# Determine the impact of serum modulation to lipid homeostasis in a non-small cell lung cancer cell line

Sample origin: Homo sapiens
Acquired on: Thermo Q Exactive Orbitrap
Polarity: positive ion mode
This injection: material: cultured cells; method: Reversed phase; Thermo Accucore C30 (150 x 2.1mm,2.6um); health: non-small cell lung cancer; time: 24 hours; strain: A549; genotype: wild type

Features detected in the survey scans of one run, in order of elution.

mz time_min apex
726.503 16.49 2.6e5
729.512 16.49 2.3e5
737.540 16.49 1.9e5
735.533 16.49 1.2e5
706.576 16.52 1.2e5
738.543 16.53 1.3e5
642.628 16.53 1.2e5
891.300 16.53 1.0e5
254.161 16.53 1.0e5
553.389 16.54 6.1e5
694.538 16.56 7.7e5
650.511 16.56 1.9e5
624.591 16.57 1.4e5
716.520 16.57 9.8e4
729.542 16.58 5.1e5
540.503 16.58 3.3e5
734.498 16.58 1.8e5
634.479 16.58 1.6e5
763.568 16.58 1.3e5
754.537 16.59 5.1e5
757.547 16.59 4.9e5
695.541 16.59 2.8e5
765.575 16.59 1.9e5
764.571 16.60 1.1e5
767.582 16.61 2.4e5
727.507 16.61 1.2e5
760.200 16.62 5.4e5
708.553 16.62 1.8e5
760.637 16.63 3.2e5
730.608 16.65 7.6e5
706.528 16.65 7.2e5
367.376 16.65 1.6e5
762.644 16.65 1.4e5
762.197 16.66 2.8e5
710.542 16.67 9.6e5
732.615 16.67 4.2e5
676.527 16.67 2.0e5
569.382 16.67 1.2e5
388.354 16.67 9.9e4
724.588 16.68 7.8e5
366.372 16.68 6.7e5
720.553 16.68 4.0e5
564.429 16.68 2.0e5
734.622 16.68 1.9e5
700.233 16.70 2.2e5
782.559 16.70 2.0e5
1375.838 16.70 1.3e5
794.553 16.70 9.8e4
830.568 16.71 2.2e5
833.579 16.71 2.0e5
373.098 16.71 1.1e5
786.572 16.72 1.1e5
687.592 16.72 1.0e5
756.531 16.73 1.2e5
776.295 16.74 4.6e5
793.322 16.74 1.7e5
758.284 16.74 1.7e5
923.289 16.74 1.4e5
608.464 16.74 1.4e5
774.279 16.75 4.9e5
340.357 16.75 4.0e5
791.306 16.75 3.6e5
798.277 16.75 3.0e5
837.640 16.75 1.4e5
877.634 16.76 6.7e5
796.261 16.76 2.4e5
341.099 16.76 1.7e5
513.536 16.76 1.5e5
765.561 16.76 1.5e5
738.564 16.77 8.9e5
736.557 16.77 5.9e5
761.641 16.77 5.9e5
752.519 16.77 3.0e5
891.300 16.77 1.2e5
854.646 16.77 1.1e5
759.634 16.78 9.9e5
737.561 16.78 7.2e5
754.617 16.78 6.2e5
752.611 16.78 5.5e5
767.568 16.78 1.8e5
763.647 16.79 2.3e5
688.491 16.79 1.2e5
766.564 16.79 1.1e5
755.527 16.80 2.8e5
753.523 16.80 1.3e5
763.554 16.80 1.2e5
859.594 16.83 1.3e5
663.416 16.84 4.4e5
701.598 16.86 4.3e5
697.585 16.86 3.1e5
700.595 16.86 2.2e5
856.585 16.86 1.5e5
693.572 16.86 1.0e5
703.605 16.87 3.0e5
695.578 16.87 1.8e5
795.563 16.88 9.8e4
738.506 16.89 4.4e5
699.592 16.89 4.4e5
702.602 16.89 1.3e5
783.643 16.90 1.7e5
792.553 16.91 1.1e5
787.657 16.91 1.0e5
785.650 16.92 1.4e5
695.532 16.93 6.9e5
705.565 16.93 5.0e5
700.549 16.93 3.8e5
285.184 16.93 1.1e5
704.562 16.94 4.0e5
698.542 16.94 2.4e5
699.545 16.94 2.2e5
709.579 16.94 1.9e5
905.584 16.94 1.6e5
232.075 16.94 1.5e5
703.559 16.95 4.6e5
702.556 16.95 4.1e5
649.303 16.95 1.8e5
632.276 16.96 1.6e5
384.193 16.96 1.0e5
586.438 16.97 4.6e5
722.568 16.98 2.1e5
821.580 16.98 1.7e5
662.511 16.98 1.0e5
891.300 17.00 2.3e5
610.576 17.01 9.8e4
788.580 17.02 2.8e5
714.505 17.02 1.0e5
791.590 17.03 9.8e5
792.593 17.03 8.9e5
790.587 17.03 7.2e5
640.587 17.03 5.2e5
799.616 17.03 5.2e5
789.583 17.03 5.0e5
786.573 17.03 2.4e5
802.535 17.03 1.7e5
805.544 17.03 1.2e5
266.159 17.04 1.8e5
503.107 17.05 2.4e5
794.600 17.06 9.3e5
729.574 17.06 6.6e5
519.138 17.06 2.0e5
513.536 17.07 1.6e5
675.589 17.08 4.0e5
692.593 17.08 1.3e5
776.296 17.11 1.6e5
519.513 17.11 1.2e5
828.551 17.11 1.0e5
798.278 17.12 1.7e5
771.564 17.13 1.9e5
709.557 17.13 1.0e5
665.530 17.14 4.4e5
668.541 17.14 1.2e5
676.567 17.14 1.2e5
768.554 17.16 2.9e5
818.278 17.16 2.8e5
708.554 17.16 2.3e5
885.611 17.16 9.9e4
667.537 17.17 2.7e5
827.634 17.17 1.9e5
674.560 17.17 1.2e5
607.391 17.18 4.4e5
753.558 17.18 1.4e5
678.574 17.18 1.0e5
738.506 17.19 5.3e5
624.417 17.19 2.4e5
751.551 17.19 1.2e5
1194.816 17.20 6.2e5
521.529 17.20 3.2e5
741.517 17.20 2.3e5
677.571 17.20 9.9e4
538.555 17.21 4.3e5
608.597 17.21 2.2e5
835.660 17.21 1.0e5
752.555 17.21 1.0e5
236.112 17.22 3.7e5
261.087 17.22 2.9e5
734.569 17.23 5.5e5
740.520 17.23 2.1e5
688.527 17.23 1.9e5
730.576 17.24 5.5e5
794.568 17.24 3.6e5
573.521 17.24 1.8e5
551.539 17.24 1.1e5
568.565 17.25 3.0e5
466.534 17.26 3.9e5
786.504 17.26 2.2e5
767.532 17.27 6.0e5
638.607 17.27 1.2e5
789.513 17.27 9.9e4
271.115 17.28 1.1e5
691.573 17.30 3.2e5
223.063 17.32 4.9e5
696.496 17.32 3.0e5
751.576 17.32 1.4e5
762.612 17.32 1.9e5
759.602 17.33 6.3e5
758.599 17.33 3.8e5
754.586 17.33 2.7e5
714.542 17.33 2.2e5
712.525 17.33 1.1e5
834.218 17.34 5.1e5
765.583 17.34 4.8e5
736.556 17.34 3.0e5
540.503 17.34 1.6e5
768.592 17.35 7.4e5
755.590 17.35 5.3e5
762.572 17.35 4.5e5
843.599 17.35 3.0e5
778.534 17.35 2.3e5
716.556 17.35 1.8e5
468.389 17.35 1.1e5
757.596 17.36 6.6e5
752.518 17.36 4.2e5
753.583 17.36 3.2e5
783.513 17.36 2.9e5
810.532 17.36 1.5e5
804.549 17.36 1.4e5
470.259 17.36 1.0e5
775.616 17.37 6.6e5
797.579 17.37 5.0e5
766.587 17.37 4.8e5
841.592 17.37 2.6e5
763.616 17.37 2.1e5
630.330 17.37 1.4e5
299.200 17.37 1.4e5
371.326 17.37 1.3e5
702.585 17.37 1.2e5
802.635 17.37 1.2e5
828.549 17.38 5.2e5
745.621 17.38 2.2e5
752.579 17.38 1.8e5
844.602 17.38 1.8e5
743.615 17.38 1.8e5
748.632 17.38 1.7e5
388.393 17.38 1.1e5
443.340 17.38 1.0e5
813.590 17.39 9.0e5
731.579 17.39 8.8e5
770.567 17.39 8.1e5
767.589 17.39 7.9e5
831.559 17.39 4.7e5
793.541 17.39 4.2e5
749.635 17.39 2.5e5
693.552 17.39 2.4e5
747.627 17.39 2.2e5
1009.826 17.39 2.1e5
1066.349 17.39 2.1e5
1076.836 17.39 1.9e5
859.580 17.39 1.6e5
753.648 17.39 1.5e5
787.655 17.39 1.2e5
788.569 17.39 1.0e5
733.671 17.40 7.6e5
776.578 17.40 5.9e5
843.620 17.40 4.5e5
726.055 17.40 4.0e5
845.605 17.40 2.9e5
753.523 17.40 2.9e5
842.595 17.40 2.5e5
715.066 17.40 2.3e5
751.642 17.40 2.0e5
839.584 17.40 1.6e5
731.072 17.40 1.4e5
781.636 17.40 1.4e5
787.525 17.40 1.3e5
356.068 17.40 1.1e5
322.174 17.40 1.0e5
512.378 17.40 9.8e4
521.503 17.41 2.1e5
767.569 17.41 2.0e5
840.588 17.41 1.6e5
752.556 17.41 1.6e5
281.050 17.41 1.5e5
695.629 17.41 1.4e5
678.542 17.41 1.1e5
941.672 17.41 1.1e5
734.059 17.41 1.1e5
276.950 17.41 1.0e5
854.655 17.41 9.9e4
845.626 17.42 8.3e5
775.584 17.42 3.7e5
743.534 17.42 1.7e5
484.347 17.42 1.1e5
1083.861 17.42 1.1e5
248.058 17.42 1.1e5
851.646 17.43 7.8e5
774.251 17.43 2.6e5
685.563 17.43 1.8e5
429.088 17.43 1.3e5
552.273 17.43 1.3e5
556.440 17.43 1.1e5
722.064 17.43 1.0e5
736.545 17.44 5.3e5
748.584 17.44 4.2e5
863.615 17.44 1.6e5
749.588 17.45 7.8e5
755.608 17.45 7.7e5
846.629 17.45 6.2e5
744.491 17.45 2.8e5
338.180 17.45 1.6e5
666.638 17.45 1.4e5
851.249 17.45 1.3e5
367.268 17.45 1.1e5
739.554 17.46 9.4e5
738.551 17.46 9.0e5
737.548 17.46 6.7e5
857.575 17.46 4.6e5
852.649 17.46 3.5e5
854.564 17.46 3.1e5
841.613 17.46 3.0e5
858.599 17.46 2.0e5
775.250 17.46 1.8e5
415.127 17.46 1.6e5
747.501 17.46 1.3e5
338.144 17.46 1.1e5
740.557 17.47 9.9e5
731.526 17.47 8.1e5
853.652 17.47 3.4e5
676.525 17.47 2.0e5
825.598 17.47 1.5e5
343.294 17.47 1.4e5
385.345 17.47 1.2e5
568.533 17.48 6.9e5
848.636 17.48 6.6e5
493.471 17.48 4.3e5
844.623 17.48 4.0e5
787.624 17.48 1.8e5
822.586 17.48 1.5e5
769.544 17.48 1.1e5
861.608 17.49 2.6e5
544.455 17.49 2.5e5
762.528 17.49 1.7e5
338.216 17.49 1.3e5
454.336 17.50 1.7e5
832.239 17.50 1.3e5
1194.814 17.50 1.3e5
267.171 17.51 1.7e5
762.560 17.51 6.7e5
761.556 17.51 3.6e5
779.537 17.51 1.8e5
795.592 17.51 1.8e5
825.531 17.51 1.5e5
564.522 17.51 1.3e5
497.258 17.51 1.2e5
848.513 17.51 1.1e5
772.594 17.52 7.4e5
542.540 17.52 5.6e5
793.582 17.52 3.5e5
507.525 17.52 3.2e5
787.563 17.52 2.5e5
775.604 17.53 6.4e5
524.529 17.53 4.6e5
760.553 17.53 4.4e5
271.311 17.53 3.5e5
661.526 17.53 1.2e5
512.414 17.53 1.2e5
811.286 17.54 6.4e5
776.607 17.54 5.2e5
785.637 17.54 4.7e5
784.633 17.54 3.2e5
823.591 17.54 2.4e5
751.067 17.54 1.9e5
714.504 17.54 1.2e5
698.357 17.55 1.6e5
759.094 17.55 1.5e5
783.554 17.56 6.0e5
775.555 17.56 3.5e5
788.568 17.56 2.7e5
794.259 17.56 2.6e5
822.521 17.56 2.1e5
758.284 17.56 2.1e5
596.166 17.56 1.7e5
888.440 17.56 1.7e5
552.272 17.57 1.9e5
752.070 17.57 1.6e5
767.529 17.58 1.0e6
764.520 17.58 9.5e5
779.570 17.58 7.2e5
522.596 17.58 6.3e5
773.518 17.58 3.9e5
776.559 17.58 3.2e5
756.082 17.58 2.7e5
820.582 17.58 2.2e5
837.570 17.58 1.7e5
753.074 17.58 1.6e5
556.172 17.58 1.2e5
777.563 17.59 5.8e5
675.506 17.60 2.2e5
382.279 17.60 2.2e5
750.064 17.60 1.8e5
777.229 17.60 1.5e5
774.520 17.61 2.4e5
701.576 17.61 1.6e5
681.551 17.61 1.5e5
813.579 17.61 1.3e5
809.645 17.62 2.3e5
800.536 17.62 2.3e5
1163.380 17.62 1.6e5
688.578 17.62 1.6e5
807.557 17.63 7.9e5
678.541 17.63 5.2e5
